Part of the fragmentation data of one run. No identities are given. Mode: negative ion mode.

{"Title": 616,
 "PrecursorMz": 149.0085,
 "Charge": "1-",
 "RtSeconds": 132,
 "ions": [[59.9656,6],[74.9893,70],[92.9999,47],[149.0085,999]]}

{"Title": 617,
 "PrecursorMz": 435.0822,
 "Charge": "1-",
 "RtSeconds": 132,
 "ions": [[59.0125,275],[138.9247,69],[146.0302,74],[160.9675,76],[205.8448,78],[208.9752,96],[282.9949,385],[299.0261,999],[389.0776,94],[397.0273,69],[421.1265,72]]}

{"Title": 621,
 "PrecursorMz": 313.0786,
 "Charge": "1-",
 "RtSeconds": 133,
 "ions": [[74.9893,109],[89.0414,104],[91.0207,676],[92.9999,107],[223.0280,999],[297.0482,98]]}

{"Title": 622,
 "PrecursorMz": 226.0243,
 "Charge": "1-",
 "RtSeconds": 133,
 "ions": [[59.0123,9],[74.9892,20],[75.9888,9],[76.9863,9],[92.9997,21],[93.9993,14],[94.9968,16],[99.0249,8],[150.0084,31],[151.0053,12],[152.0061,8],[209.9768,14],[209.9946,26],[226.0259,999]]}

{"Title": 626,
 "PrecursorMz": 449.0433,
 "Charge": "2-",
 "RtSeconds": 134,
 "ions": [[56.1251,32],[68.9442,32],[100.9428,35],[160.2592,36],[173.1931,32],[195.1253,37],[208.9763,191],[223.0268,50],[225.0071,110],[225.0272,52],[226.0084,33],[227.0041,59],[232.6431,36],[266.9642,73],[268.9430,234],[282.9956,417],[299.0265,999],[301.0033,71],[327.9037,38],[340.9825,48],[342.9621,212],[358.9921,232],[363.6118,38],[373.0451,61],[377.0036,86],[380.0982,36],[389.0779,157],[449.0435,252]]}

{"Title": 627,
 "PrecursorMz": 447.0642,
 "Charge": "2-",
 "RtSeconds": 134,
 "ions": [[55.9339,49],[93.1062,55],[113.9650,50],[133.9086,54],[203.5908,60],[208.9757,107],[223.0284,447],[225.0071,999],[243.0177,78],[357.0146,147],[358.1964,57],[470.9815,59]]}

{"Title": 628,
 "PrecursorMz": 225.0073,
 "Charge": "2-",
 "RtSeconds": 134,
 "ions": [[74.9856,138],[74.9893,999],[76.9860,374],[92.9999,674],[94.9967,165],[149.0084,719],[151.0049,618],[165.0398,315],[208.9748,385],[208.9937,681],[243.0357,430]]}

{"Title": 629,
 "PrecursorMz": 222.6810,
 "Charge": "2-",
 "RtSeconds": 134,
 "ions": [[74.9894,999],[92.9999,457],[149.0087,775],[206.9964,532],[241.0391,332]]}

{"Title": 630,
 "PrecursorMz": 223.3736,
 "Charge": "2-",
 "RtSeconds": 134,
 "ions": [[74.9893,999],[92.9999,442],[149.0087,633],[206.9972,442],[241.0389,222]]}

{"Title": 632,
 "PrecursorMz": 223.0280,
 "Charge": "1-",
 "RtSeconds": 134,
 "ions": [[74.9893,49],[92.9998,22],[149.0087,32],[206.9959,21],[223.0280,999]]}

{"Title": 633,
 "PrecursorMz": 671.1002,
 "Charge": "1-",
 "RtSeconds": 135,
 "ions": [[199.9356,88],[271.7012,95],[438.7784,94],[490.9999,999],[643.0400,93]]}

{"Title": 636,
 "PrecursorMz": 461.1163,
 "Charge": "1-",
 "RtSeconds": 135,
 "ions": [[89.0415,860],[223.0286,48],[281.0163,262],[282.9948,72],[339.0040,132],[355.0348,74],[371.0661,999],[445.0864,99],[461.1165,49]]}

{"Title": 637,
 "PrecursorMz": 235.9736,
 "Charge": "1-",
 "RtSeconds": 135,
 "ions": [[59.0124,999],[179.1674,30],[191.9837,69],[208.9499,55]]}

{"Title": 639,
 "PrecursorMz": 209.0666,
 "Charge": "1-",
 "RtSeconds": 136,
 "ions": [[74.9894,37],[149.0086,999],[167.0193,30]]}

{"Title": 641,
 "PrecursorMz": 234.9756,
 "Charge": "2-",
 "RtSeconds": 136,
 "ions": [[59.0124,999],[89.9247,32],[156.5330,32],[200.1215,30],[207.9527,77]]}

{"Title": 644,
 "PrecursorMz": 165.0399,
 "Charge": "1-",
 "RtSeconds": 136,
 "ions": [[74.9893,78],[91.0207,43],[92.9999,40],[149.0085,999],[165.0399,152]]}

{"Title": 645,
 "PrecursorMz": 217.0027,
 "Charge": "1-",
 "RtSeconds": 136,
 "ions": [[59.0124,999],[174.9916,414],[217.0021,189]]}

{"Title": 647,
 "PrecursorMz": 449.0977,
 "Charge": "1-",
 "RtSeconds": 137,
 "ions": [[129.8939,34],[208.9753,190],[225.0069,133],[225.0261,38],[227.0049,82],[266.9648,43],[268.9430,231],[282.9954,366],[299.0266,999],[301.0052,46],[317.0364,39],[340.9831,46],[342.9624,199],[353.1287,37],[358.9938,142],[377.0022,45],[389.0763,109]]}

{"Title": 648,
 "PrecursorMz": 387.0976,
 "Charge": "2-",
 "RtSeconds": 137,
 "ions": [[50.1603,60],[53.2002,57],[74.7868,86],[89.0410,105],[103.5150,72],[110.8726,73],[113.7655,69],[149.0084,290],[153.0155,72],[165.0403,145],[186.7672,74],[264.9854,228],[281.0169,118],[297.0469,999],[299.0258,270]]}

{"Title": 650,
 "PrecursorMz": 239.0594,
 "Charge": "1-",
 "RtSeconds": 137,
 "ions": [[91.0207,118],[223.0280,999]]}

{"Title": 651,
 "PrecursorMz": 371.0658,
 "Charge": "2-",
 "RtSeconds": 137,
 "ions": [[54.5350,44],[56.7580,54],[68.4329,48],[70.1273,57],[74.7933,49],[83.2655,54],[89.0415,304],[91.2428,63],[95.6433,61],[104.6187,53],[105.2516,57],[125.2862,65],[149.0084,299],[223.0282,999]]}

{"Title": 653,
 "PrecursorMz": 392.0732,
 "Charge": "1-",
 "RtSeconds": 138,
 "ions": [[93.9029,40],[196.2319,44],[208.9748,83],[209.9765,146],[210.9733,145],[211.9744,92],[269.9619,100],[283.9944,201],[284.9924,326],[285.9930,518],[300.0273,245],[301.0244,410],[302.0250,999],[304.0070,67],[320.0358,60],[376.0428,82]]}

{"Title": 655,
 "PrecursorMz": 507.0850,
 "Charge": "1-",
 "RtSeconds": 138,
 "ions": [[59.0126,474],[59.0150,91],[74.0824,88],[117.0549,132],[145.1568,101],[225.0076,999]]}

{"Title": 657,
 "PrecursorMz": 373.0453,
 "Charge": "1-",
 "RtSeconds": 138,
 "ions": [[74.9893,69],[89.0412,136],[91.0206,660],[93.0000,76],[149.0085,44],[208.9763,46],[223.0279,49],[225.0073,189],[225.0260,47],[266.9646,116],[282.9951,999],[301.0076,34],[357.0138,627],[358.9917,145],[373.0451,448]]}

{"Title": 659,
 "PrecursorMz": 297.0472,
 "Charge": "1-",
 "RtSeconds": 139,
 "ions": [[78.0759,28],[89.0418,36],[101.0460,27],[116.1357,29],[149.0087,564],[197.9227,30],[203.1951,27],[264.9848,367],[281.0164,181],[282.9940,37],[297.0473,999]]}

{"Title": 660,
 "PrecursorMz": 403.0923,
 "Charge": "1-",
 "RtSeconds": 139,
 "ions": [[74.0256,37],[87.0999,36],[89.0412,105],[165.0035,54],[222.9910,47],[234.2065,47],[264.9845,413],[281.0161,102],[282.9971,64],[297.0108,90],[299.0269,150],[308.9714,49],[312.1674,43],[313.0426,999],[326.0192,43],[387.0607,150]]}

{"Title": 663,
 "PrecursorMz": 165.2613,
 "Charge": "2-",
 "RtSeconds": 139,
 "ions": [[74.9893,87],[91.0207,47],[92.9999,48],[149.0085,999],[150.0081,86]]}

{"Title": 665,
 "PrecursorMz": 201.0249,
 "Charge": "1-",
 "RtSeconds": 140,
 "ions": [[59.0124,999],[157.0343,49],[159.0140,55],[201.0251,115]]}

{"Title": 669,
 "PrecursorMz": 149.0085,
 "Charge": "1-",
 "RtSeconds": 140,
 "ions": [[50.0733,5],[59.9658,8],[74.9893,93],[93.0000,48],[149.0085,999]]}

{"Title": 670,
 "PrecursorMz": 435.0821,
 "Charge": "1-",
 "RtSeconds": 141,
 "ions": [[59.0124,134],[69.9232,30],[208.9755,164],[266.9647,42],[282.9955,317],[299.0269,999],[301.0059,53],[327.0874,39],[389.0772,106]]}

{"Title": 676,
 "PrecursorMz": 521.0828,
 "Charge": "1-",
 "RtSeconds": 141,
 "ions": [[55.9204,75],[89.0413,501],[151.1692,78],[221.7476,90],[282.9958,207],[339.7254,80],[340.9826,999],[342.9614,140],[371.0657,119],[398.9678,133],[415.0028,161],[431.0330,475],[521.0854,517]]}

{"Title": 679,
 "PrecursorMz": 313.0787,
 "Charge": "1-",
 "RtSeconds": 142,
 "ions": [[74.9893,96],[89.0415,59],[91.0207,999],[93.0000,127],[223.0280,523],[297.0479,62]]}

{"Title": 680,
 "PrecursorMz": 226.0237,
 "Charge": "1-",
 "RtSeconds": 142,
 "ions": [[59.0125,28],[68.9986,22],[74.9895,32],[92.9997,29],[93.9993,34],[94.9965,24],[96.0381,21],[113.9685,22],[149.0079,43],[150.0087,80],[152.8645,24],[166.0405,28],[209.9757,35],[226.0261,999]]}

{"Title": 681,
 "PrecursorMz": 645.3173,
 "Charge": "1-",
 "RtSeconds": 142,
 "ions": [[94.9468,104],[96.8810,90],[208.9762,118],[255.2339,152],[282.9958,288],[299.0271,999],[387.7383,110],[389.0794,168],[390.8194,114]]}

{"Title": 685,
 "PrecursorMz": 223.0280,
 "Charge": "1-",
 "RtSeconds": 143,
 "ions": [[74.9893,58],[93.0002,23],[149.0081,41],[206.9958,21],[223.0280,999]]}

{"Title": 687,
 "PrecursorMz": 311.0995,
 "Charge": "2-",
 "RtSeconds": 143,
 "ions": [[50.5411,43],[59.1551,49],[77.0306,54],[89.0414,979],[120.5928,55],[149.0087,125],[167.5973,53],[206.0656,53],[221.0488,228],[223.0292,77],[279.0376,241],[311.1000,999],[330.7267,57]]}

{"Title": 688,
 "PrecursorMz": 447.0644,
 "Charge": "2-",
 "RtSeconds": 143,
 "ions": [[56.7085,42],[63.3544,47],[89.0414,72],[179.4957,53],[208.9766,185],[223.0280,322],[225.0072,999],[297.0480,51],[316.7484,48],[320.6934,51],[339.6238,46],[357.0138,251]]}

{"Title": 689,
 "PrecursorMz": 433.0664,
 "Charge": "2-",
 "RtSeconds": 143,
 "ions": [[52.0044,91],[57.3472,84],[59.0124,999],[66.4523,87],[83.8554,94],[85.1128,123],[91.0206,155],[110.0138,88],[145.3242,106],[266.4821,102],[270.4034,95],[282.9954,162],[357.0146,405],[373.0461,142]]}

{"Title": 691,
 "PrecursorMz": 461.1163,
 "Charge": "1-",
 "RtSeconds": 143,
 "ions": [[85.8882,34],[89.0414,815],[113.9859,33],[195.1301,34],[202.1199,33],[223.0307,36],[264.9840,42],[277.0202,38],[281.0163,298],[282.9947,94],[339.0052,174],[340.2484,49],[355.0360,63],[357.0167,47],[371.0663,999],[372.3761,33],[445.0832,90]]}

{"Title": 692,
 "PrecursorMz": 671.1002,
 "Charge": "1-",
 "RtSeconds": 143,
 "ions": [[83.0678,33],[89.0416,38],[211.1888,50],[398.3416,43],[490.9273,48],[491.0000,999],[517.9699,41]]}

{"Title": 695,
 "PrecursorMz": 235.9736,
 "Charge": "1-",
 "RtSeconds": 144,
 "ions": [[59.0124,999]]}

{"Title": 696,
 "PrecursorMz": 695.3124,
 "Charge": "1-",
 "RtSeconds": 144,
 "ions": [[59.0124,999],[205.9057,100],[256.7985,103],[272.3190,105],[329.3838,121],[342.8777,108],[409.0108,157],[537.0172,113],[613.0650,113],[695.3087,152]]}

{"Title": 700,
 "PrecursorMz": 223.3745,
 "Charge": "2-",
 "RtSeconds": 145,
 "ions": [[74.9893,999],[92.9999,513],[149.0086,595],[206.9966,440],[223.3749,130],[241.0387,221]]}

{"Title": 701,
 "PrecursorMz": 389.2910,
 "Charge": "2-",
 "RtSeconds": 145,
 "ions": [[208.9759,338],[266.9642,92],[282.9953,624],[299.0267,999],[301.0058,97],[373.0472,46]]}

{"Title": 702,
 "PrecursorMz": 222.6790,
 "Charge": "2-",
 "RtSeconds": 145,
 "ions": [[74.9893,999],[92.9999,438],[149.0084,595],[206.9964,478],[241.0385,258]]}

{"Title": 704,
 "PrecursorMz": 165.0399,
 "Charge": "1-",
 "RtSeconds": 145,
 "ions": [[74.9893,67],[91.0207,40],[92.9999,51],[149.0085,999],[165.0399,158]]}

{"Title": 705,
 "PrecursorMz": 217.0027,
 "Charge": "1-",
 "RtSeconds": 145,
 "ions": [[59.0124,999],[174.9916,391],[217.0023,145]]}

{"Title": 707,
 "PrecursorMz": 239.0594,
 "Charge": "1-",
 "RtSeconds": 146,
 "ions": [[74.9893,31],[91.0207,107],[223.0280,999]]}

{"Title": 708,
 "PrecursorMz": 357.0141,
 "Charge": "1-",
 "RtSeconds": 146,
 "ions": [[114.0066,130],[149.0085,199],[264.9843,229],[266.9650,144],[280.9356,113],[297.0473,409],[299.0262,262],[357.0139,999]]}

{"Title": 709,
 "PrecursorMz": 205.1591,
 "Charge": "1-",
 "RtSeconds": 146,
 "ions": [[54.4373,22],[54.7091,26],[58.1157,27],[89.5229,27],[106.4354,30],[142.2910,33],[205.1593,999]]}

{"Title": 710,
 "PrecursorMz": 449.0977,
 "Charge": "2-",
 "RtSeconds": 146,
 "ions": [[89.0414,89],[134.1558,56],[144.5022,53],[145.5072,50],[208.9761,198],[224.8165,49],[225.0074,131],[227.0050,170],[266.9645,58],[267.3882,60],[268.9431,848],[275.0925,67],[282.9951,402],[299.0268,937],[301.0090,95],[304.1159,49],[340.9816,153],[342.9622,999],[345.8197,54],[352.2725,55],[357.0134,87],[358.9917,599],[360.9749,107],[377.0038,344],[389.0772,135],[416.9839,65],[431.0317,68],[433.0100,124]]}

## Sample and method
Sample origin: Homo sapiens
Instrument: Thermo Scientific Q Exactive Orbitrap
Preparation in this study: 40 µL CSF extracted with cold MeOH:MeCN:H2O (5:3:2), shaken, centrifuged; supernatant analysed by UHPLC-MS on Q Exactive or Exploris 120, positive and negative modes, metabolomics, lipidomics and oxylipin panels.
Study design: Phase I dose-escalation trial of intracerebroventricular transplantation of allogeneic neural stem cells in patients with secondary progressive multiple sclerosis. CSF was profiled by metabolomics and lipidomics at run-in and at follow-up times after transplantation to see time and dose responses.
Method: lipidomics negative mode
Time: run-in start (before transplantation)
Treatment: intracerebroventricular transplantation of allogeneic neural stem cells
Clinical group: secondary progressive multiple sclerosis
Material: cerebrospinal fluid
Title: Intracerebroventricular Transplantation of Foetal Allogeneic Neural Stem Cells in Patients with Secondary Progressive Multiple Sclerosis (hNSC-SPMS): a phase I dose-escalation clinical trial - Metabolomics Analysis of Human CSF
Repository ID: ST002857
